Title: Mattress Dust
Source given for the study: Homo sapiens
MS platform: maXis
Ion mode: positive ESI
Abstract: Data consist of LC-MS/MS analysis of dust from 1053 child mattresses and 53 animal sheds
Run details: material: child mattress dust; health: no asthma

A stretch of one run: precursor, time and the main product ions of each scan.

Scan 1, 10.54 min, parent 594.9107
| m/z | rel. int. |
|---|---|
| 577.467 | 6 |
| 377.210 | 7 |
| 333.187 | 8 |
| 327.201 | 6 |
| 289.157 | 5 |
| 228.203 | 21 |
| 227.200 | 100 |
| 177.113 | 15 |
| 133.086 | 9 |
| 97.100 | 5 |

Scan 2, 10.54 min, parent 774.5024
| m/z | rel. int. |
|---|---|
| 774.502 | 100 |
| 772.509 | 2 |
| 422.245 | 2 |
| 419.216 | 2 |
| 377.215 | 2 |
| 336.257 | 2 |
| 333.188 | 3 |
| 289.164 | 2 |
| 265.163 | 2 |
| 221.137 | 2 |
| 210.117 | 4 |
| 188.102 | 5 |
| 177.111 | 5 |
| 166.088 | 5 |
| 144.077 | 4 |
| 133.086 | 5 |
| 102.069 | 2 |

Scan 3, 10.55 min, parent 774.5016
| m/z | rel. int. |
|---|---|
| 774.502 | 100 |
| 772.509 | 4 |
| 772.160 | 1 |
| 529.364 | 2 |
| 421.241 | 3 |
| 377.214 | 2 |
| 334.193 | 1 |
| 333.186 | 3 |
| 232.130 | 2 |
| 210.115 | 3 |
| 188.099 | 2 |
| 184.072 | 3 |
| 177.112 | 8 |
| 166.088 | 4 |
| 144.076 | 8 |
| 133.085 | 5 |

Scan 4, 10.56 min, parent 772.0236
| m/z | rel. int. |
|---|---|
| 772.035 | 20 |
| 770.490 | 17 |
| 471.320 | 17 |
| 421.238 | 23 |
| 377.214 | 39 |
| 333.189 | 17 |
| 287.147 | 20 |
| 265.165 | 18 |
| 254.142 | 20 |
| 232.129 | 17 |
| 221.139 | 45 |
| 210.113 | 21 |
| 188.102 | 55 |
| 184.073 | 23 |
| 183.207 | 20 |
| 177.112 | 89 |
| 166.089 | 43 |
| 161.116 | 20 |
| 144.076 | 64 |
| 133.085 | 100 |
| 113.132 | 17 |

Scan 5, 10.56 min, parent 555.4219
| m/z | rel. int. |
|---|---|
| 555.423 | 100 |
| 227.200 | 3 |

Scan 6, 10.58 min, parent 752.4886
| m/z | rel. int. |
|---|---|
| 752.489 | 100 |
| 750.496 | 1 |
| 749.482 | 1 |
| 745.414 | 1 |
| 515.360 | 1 |
| 421.244 | 2 |
| 419.225 | 1 |
| 377.214 | 3 |
| 341.339 | 1 |
| 333.186 | 2 |
| 292.229 | 1 |
| 289.162 | 2 |
| 283.260 | 2 |
| 243.119 | 1 |
| 221.139 | 1 |
| 210.117 | 1 |
| 188.101 | 2 |
| 177.112 | 6 |
| 166.090 | 5 |
| 144.076 | 6 |
| 133.085 | 5 |
| 117.092 | 1 |

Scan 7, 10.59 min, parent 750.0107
| m/z | rel. int. |
|---|---|
| 747.813 | 21 |
| 747.482 | 21 |
| 747.420 | 11 |
| 543.380 | 11 |
| 427.302 | 15 |
| 421.237 | 28 |
| 377.214 | 43 |
| 333.183 | 15 |
| 331.169 | 11 |
| 309.187 | 12 |
| 283.262 | 18 |
| 283.177 | 15 |
| 254.140 | 12 |
| 232.130 | 19 |
| 221.139 | 15 |
| 188.100 | 25 |
| 177.112 | 96 |
| 166.089 | 44 |
| 144.076 | 51 |
| 134.091 | 19 |
| 133.086 | 100 |
| 117.091 | 15 |

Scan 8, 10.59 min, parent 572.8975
| m/z | rel. int. |
|---|---|
| 333.184 | 5 |
| 289.162 | 5 |
| 229.201 | 3 |
| 228.205 | 25 |
| 227.201 | 100 |
| 183.176 | 4 |
| 177.112 | 5 |
| 133.089 | 5 |
| 109.102 | 3 |

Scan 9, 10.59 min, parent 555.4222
| m/z | rel. int. |
|---|---|
| 555.422 | 100 |
| 553.859 | 4 |
| 553.365 | 9 |
| 227.199 | 13 |

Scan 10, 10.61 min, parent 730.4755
| m/z | rel. int. |
|---|---|
| 730.475 | 100 |
| 728.796 | 1 |
| 728.475 | 2 |
| 728.125 | 1 |
| 728.003 | 1 |
| 701.390 | 1 |
| 657.366 | 1 |
| 465.253 | 1 |
| 421.238 | 2 |
| 377.214 | 3 |
| 341.338 | 1 |
| 336.249 | 1 |
| 333.189 | 1 |
| 289.159 | 1 |
| 243.125 | 1 |
| 221.139 | 2 |
| 210.114 | 1 |
| 188.100 | 2 |
| 184.078 | 1 |
| 177.112 | 6 |
| 166.088 | 2 |
| 161.119 | 1 |
| 144.076 | 3 |
| 133.086 | 6 |

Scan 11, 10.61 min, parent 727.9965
| m/z | rel. int. |
|---|---|
| 727.990 | 27 |
| 499.355 | 21 |
| 485.332 | 16 |
| 457.311 | 16 |
| 421.240 | 14 |
| 419.219 | 18 |
| 385.257 | 17 |
| 377.215 | 47 |
| 375.199 | 13 |
| 336.255 | 14 |
| 333.186 | 41 |
| 314.241 | 16 |
| 289.161 | 17 |
| 276.156 | 14 |
| 254.138 | 15 |
| 232.129 | 16 |
| 221.138 | 39 |
| 210.112 | 24 |
| 199.093 | 17 |
| 188.103 | 68 |
| 178.117 | 20 |
| 177.111 | 97 |
| 166.089 | 43 |
| 144.075 | 57 |
| 141.162 | 14 |
| 133.086 | 100 |

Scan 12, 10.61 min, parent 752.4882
| m/z | rel. int. |
|---|---|
| 752.487 | 100 |
| 419.227 | 5 |
| 377.215 | 3 |
| 333.190 | 5 |
| 289.162 | 4 |
| 283.264 | 4 |
| 199.093 | 4 |
| 188.103 | 5 |
| 177.113 | 5 |
| 166.088 | 5 |
| 144.074 | 11 |
| 133.086 | 12 |

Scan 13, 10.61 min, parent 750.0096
| m/z | rel. int. |
|---|---|
| 748.138 | 29 |
| 747.817 | 41 |
| 747.520 | 84 |
| 708.962 | 26 |
| 421.240 | 29 |
| 377.207 | 43 |
| 221.138 | 29 |
| 188.103 | 51 |
| 177.112 | 77 |
| 144.077 | 55 |
| 133.085 | 100 |

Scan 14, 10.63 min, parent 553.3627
| m/z | rel. int. |
|---|---|
| 553.363 | 100 |
| 551.631 | 2 |
| 551.383 | 2 |
| 550.629 | 2 |
| 333.189 | 3 |
| 229.206 | 2 |
| 228.203 | 9 |
| 227.200 | 51 |
| 177.111 | 2 |

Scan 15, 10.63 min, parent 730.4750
| m/z | rel. int. |
|---|---|
| 730.476 | 100 |
| 728.806 | 2 |
| 728.471 | 3 |
| 728.134 | 1 |
| 421.243 | 2 |
| 377.210 | 2 |
| 309.280 | 2 |
| 188.101 | 4 |
| 177.111 | 3 |
| 166.088 | 4 |
| 144.076 | 3 |
| 133.086 | 6 |

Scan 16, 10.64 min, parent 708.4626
| m/z | rel. int. |
|---|---|
| 708.463 | 100 |
| 701.391 | 1 |
| 657.365 | 1 |
| 485.346 | 1 |
| 457.314 | 1 |
| 443.296 | 1 |
| 421.238 | 1 |
| 419.225 | 1 |
| 377.214 | 2 |
| 333.186 | 2 |
| 331.173 | 1 |
| 283.263 | 1 |
| 232.129 | 1 |
| 221.137 | 2 |
| 210.116 | 1 |
| 199.098 | 1 |
| 188.102 | 2 |
| 178.117 | 1 |
| 177.111 | 3 |
| 166.090 | 3 |
| 144.078 | 3 |
| 133.086 | 3 |

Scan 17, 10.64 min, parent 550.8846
| m/z | rel. int. |
|---|---|
| 333.187 | 5 |
| 289.158 | 3 |
| 228.204 | 21 |
| 227.201 | 100 |
| 133.085 | 3 |

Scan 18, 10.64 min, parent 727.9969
| m/z | rel. int. |
|---|---|
| 727.997 | 40 |
| 333.186 | 34 |
| 311.293 | 50 |
| 221.138 | 36 |
| 188.103 | 37 |
| 177.111 | 84 |
| 166.089 | 51 |
| 144.077 | 100 |
| 133.086 | 65 |

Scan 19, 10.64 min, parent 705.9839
| m/z | rel. int. |
|---|---|
| 705.980 | 10 |
| 703.493 | 17 |
| 702.394 | 13 |
| 657.365 | 13 |
| 557.397 | 12 |
| 515.350 | 10 |
| 499.361 | 11 |
| 443.303 | 13 |
| 421.243 | 18 |
| 378.217 | 9 |
| 377.213 | 36 |
| 333.187 | 24 |
| 331.173 | 11 |
| 283.262 | 12 |
| 232.129 | 15 |
| 221.137 | 19 |
| 210.117 | 15 |
| 188.101 | 29 |
| 184.071 | 10 |
| 177.112 | 90 |
| 166.089 | 44 |
| 144.076 | 58 |
| 133.086 | 100 |

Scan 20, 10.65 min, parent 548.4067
| m/z | rel. int. |
|---|---|
| 546.359 | 5 |
| 377.212 | 4 |
| 333.189 | 5 |
| 289.162 | 6 |
| 228.204 | 10 |
| 227.201 | 100 |
| 177.110 | 7 |

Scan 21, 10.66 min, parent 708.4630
| m/z | rel. int. |
|---|---|
| 708.464 | 100 |
| 705.490 | 1 |
| 701.388 | 1 |
| 499.365 | 1 |
| 422.248 | 1 |
| 421.238 | 2 |
| 419.228 | 2 |
| 377.215 | 2 |
| 333.189 | 2 |
| 331.171 | 1 |
| 289.157 | 1 |
| 221.138 | 1 |
| 215.129 | 1 |
| 210.115 | 2 |
| 199.093 | 1 |
| 188.102 | 2 |
| 178.115 | 1 |
| 177.112 | 4 |
| 166.089 | 1 |
| 144.076 | 4 |
| 133.086 | 3 |

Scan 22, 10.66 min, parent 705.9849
| m/z | rel. int. |
|---|---|
| 703.494 | 100 |
| 697.468 | 10 |
| 485.344 | 14 |
| 465.273 | 13 |
| 457.313 | 11 |
| 421.241 | 22 |
| 419.221 | 13 |
| 377.214 | 29 |
| 341.343 | 12 |
| 331.172 | 15 |
| 289.159 | 16 |
| 265.165 | 9 |
| 254.139 | 12 |
| 232.129 | 19 |
| 221.138 | 28 |
| 210.115 | 15 |
| 188.103 | 26 |
| 177.112 | 48 |
| 166.090 | 35 |
| 144.076 | 54 |
| 133.086 | 66 |
| 131.070 | 11 |
| 124.083 | 13 |
| 117.091 | 10 |

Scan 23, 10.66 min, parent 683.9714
| m/z | rel. int. |
|---|---|
| 499.352 | 12 |
| 463.252 | 20 |
| 421.234 | 29 |
| 377.212 | 65 |
| 375.194 | 12 |
| 333.187 | 41 |
| 311.289 | 23 |
| 283.174 | 11 |
| 232.127 | 11 |
| 221.138 | 20 |
| 213.108 | 14 |
| 210.116 | 34 |
| 188.101 | 42 |
| 178.116 | 23 |
| 177.113 | 57 |
| 166.090 | 47 |
| 161.117 | 13 |
| 144.076 | 90 |
| 134.090 | 16 |
| 133.086 | 100 |
| 131.069 | 15 |
| 124.080 | 14 |

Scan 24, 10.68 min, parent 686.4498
| m/z | rel. int. |
|---|---|
| 686.450 | 100 |
| 684.440 | 1 |
| 684.106 | 1 |
| 683.931 | 1 |
| 683.437 | 1 |
| 613.342 | 1 |
| 499.357 | 1 |
| 455.326 | 1 |
| 427.305 | 1 |
| 377.214 | 1 |
| 333.188 | 2 |
| 289.160 | 1 |
| 235.155 | 1 |
| 232.129 | 1 |
| 221.135 | 1 |
| 188.103 | 2 |
| 177.113 | 2 |
| 166.089 | 1 |
| 144.076 | 3 |
| 133.086 | 3 |

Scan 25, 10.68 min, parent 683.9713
| m/z | rel. int. |
|---|---|
| 657.362 | 20 |
| 513.384 | 16 |
| 507.280 | 15 |
| 471.320 | 17 |
| 421.242 | 38 |
| 377.216 | 39 |
| 375.200 | 17 |
| 333.188 | 30 |
| 311.294 | 20 |
| 309.193 | 16 |
| 287.145 | 23 |
| 254.139 | 24 |
| 232.127 | 30 |
| 221.138 | 26 |
| 188.102 | 44 |
| 177.112 | 100 |
| 166.089 | 69 |
| 155.097 | 13 |
| 144.075 | 81 |
| 133.086 | 84 |
| 122.063 | 14 |
| 117.091 | 18 |

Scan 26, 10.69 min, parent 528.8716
| m/z | rel. int. |
|---|---|
| 413.253 | 3 |
| 377.216 | 3 |
| 333.189 | 5 |
| 228.203 | 16 |
| 227.200 | 100 |

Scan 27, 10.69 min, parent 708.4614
| m/z | rel. int. |
|---|---|
| 708.465 | 100 |
| 706.431 | 5 |
| 705.509 | 12 |
| 704.499 | 5 |
| 664.427 | 6 |
| 421.237 | 6 |
| 311.298 | 7 |
| 177.113 | 7 |
| 133.087 | 12 |

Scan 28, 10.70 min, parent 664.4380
| m/z | rel. int. |
|---|---|
| 664.437 | 100 |
| 662.457 | 1 |
| 661.915 | 1 |
| 661.480 | 1 |
| 657.374 | 1 |
| 499.355 | 1 |
| 443.302 | 1 |
| 421.238 | 1 |
| 419.224 | 1 |
| 377.215 | 2 |
| 333.186 | 2 |
| 311.294 | 1 |
| 254.139 | 1 |
| 221.138 | 1 |
| 188.102 | 1 |
| 177.113 | 3 |
| 166.090 | 3 |
| 144.076 | 2 |
| 133.086 | 5 |
| 117.092 | 1 |

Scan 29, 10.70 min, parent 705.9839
| m/z | rel. int. |
|---|---|
| 704.121 | 8 |
| 703.495 | 100 |
| 664.944 | 10 |
| 664.437 | 17 |
| 283.261 | 12 |
| 184.073 | 8 |
| 177.111 | 10 |
| 166.091 | 7 |
| 144.074 | 8 |
| 133.085 | 14 |

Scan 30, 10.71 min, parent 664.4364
| m/z | rel. int. |
|---|---|
| 664.437 | 100 |
| 661.476 | 1 |
| 657.362 | 1 |
| 513.372 | 1 |
| 421.242 | 1 |
| 377.213 | 1 |
| 333.187 | 1 |
| 311.294 | 1 |
| 221.142 | 1 |
| 199.094 | 1 |
| 188.103 | 1 |
| 177.112 | 3 |
| 166.089 | 2 |
| 144.075 | 3 |
| 133.085 | 2 |

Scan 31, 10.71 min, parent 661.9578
| m/z | rel. int. |
|---|---|
| 659.470 | 100 |
| 658.365 | 5 |
| 657.366 | 10 |
| 499.362 | 5 |
| 485.352 | 5 |
| 455.334 | 5 |
| 421.240 | 14 |
| 377.211 | 14 |
| 333.186 | 12 |
| 314.244 | 7 |
| 289.165 | 6 |
| 265.162 | 8 |
| 254.142 | 5 |
| 243.122 | 5 |
| 221.136 | 14 |
| 210.115 | 10 |
| 199.093 | 5 |
| 188.102 | 16 |
| 178.114 | 5 |
| 177.112 | 40 |
| 166.089 | 32 |
| 144.076 | 25 |
| 134.090 | 5 |
| 133.085 | 35 |

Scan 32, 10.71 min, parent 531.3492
| m/z | rel. int. |
|---|---|
| 531.350 | 100 |
| 529.399 | 5 |
| 333.183 | 6 |
| 228.204 | 15 |
| 227.200 | 47 |

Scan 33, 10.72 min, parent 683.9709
| m/z | rel. int. |
|---|---|
| 443.299 | 28 |
| 377.217 | 27 |
| 333.187 | 34 |
| 188.104 | 44 |
| 177.113 | 56 |
| 166.088 | 44 |
| 144.077 | 37 |
| 133.085 | 100 |

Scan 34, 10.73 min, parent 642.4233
| m/z | rel. int. |
|---|---|
| 642.424 | 100 |
| 640.413 | 1 |
| 640.086 | 1 |
| 613.337 | 1 |
| 529.376 | 1 |
| 471.331 | 1 |
| 455.332 | 1 |
| 443.304 | 1 |
| 421.243 | 1 |
| 377.213 | 2 |
| 375.201 | 1 |
| 333.189 | 1 |
| 287.146 | 1 |
| 232.130 | 1 |
| 221.137 | 1 |
| 210.116 | 1 |
| 188.102 | 2 |
| 177.112 | 2 |
| 166.089 | 2 |
| 144.076 | 3 |
| 133.086 | 3 |

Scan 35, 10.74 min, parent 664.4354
| m/z | rel. int. |
|---|---|
| 664.436 | 100 |
| 662.477 | 2 |
| 661.479 | 2 |
| 457.312 | 1 |
| 421.240 | 1 |
| 377.213 | 3 |
| 311.295 | 1 |
| 265.163 | 1 |
| 221.139 | 1 |
| 188.101 | 2 |
| 177.111 | 4 |
| 167.095 | 1 |
| 166.091 | 3 |
| 144.077 | 3 |
| 133.087 | 3 |

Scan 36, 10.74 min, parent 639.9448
| m/z | rel. int. |
|---|---|
| 639.936 | 18 |
| 613.336 | 17 |
| 569.306 | 22 |
| 507.275 | 19 |
| 499.359 | 16 |
| 485.339 | 14 |
| 441.313 | 16 |
| 421.241 | 29 |
| 419.220 | 15 |
| 377.215 | 45 |
| 333.188 | 27 |
| 311.294 | 18 |
| 289.162 | 14 |
| 221.137 | 39 |
| 210.115 | 37 |
| 188.103 | 38 |
| 178.113 | 17 |
| 177.112 | 87 |
| 175.098 | 15 |
| 166.090 | 66 |
| 144.076 | 100 |
| 133.085 | 94 |

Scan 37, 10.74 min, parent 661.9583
| m/z | rel. int. |
|---|---|
| 659.469 | 100 |
| 377.214 | 13 |
| 333.184 | 15 |
| 227.199 | 9 |
| 221.138 | 20 |
| 210.115 | 9 |
| 199.092 | 8 |
| 177.114 | 18 |
| 166.090 | 17 |
| 144.075 | 29 |
| 133.085 | 54 |

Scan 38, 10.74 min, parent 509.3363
| m/z | rel. int. |
|---|---|
| 509.337 | 100 |
| 377.215 | 2 |
| 333.188 | 3 |
| 228.203 | 11 |
| 227.200 | 53 |
| 183.174 | 2 |

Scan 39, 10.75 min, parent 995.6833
| m/z | rel. int. |
|---|---|
| 995.683 | 100 |
| 993.746 | 1 |
| 992.734 | 3 |
| 991.730 | 3 |
| 272.230 | 1 |
| 271.228 | 1 |
| 229.206 | 2 |
| 228.204 | 8 |
| 227.200 | 15 |

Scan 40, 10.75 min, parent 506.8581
| m/z | rel. int. |
|---|---|
| 333.190 | 7 |
| 228.204 | 19 |
| 227.200 | 100 |
| 183.174 | 5 |
| 177.108 | 3 |
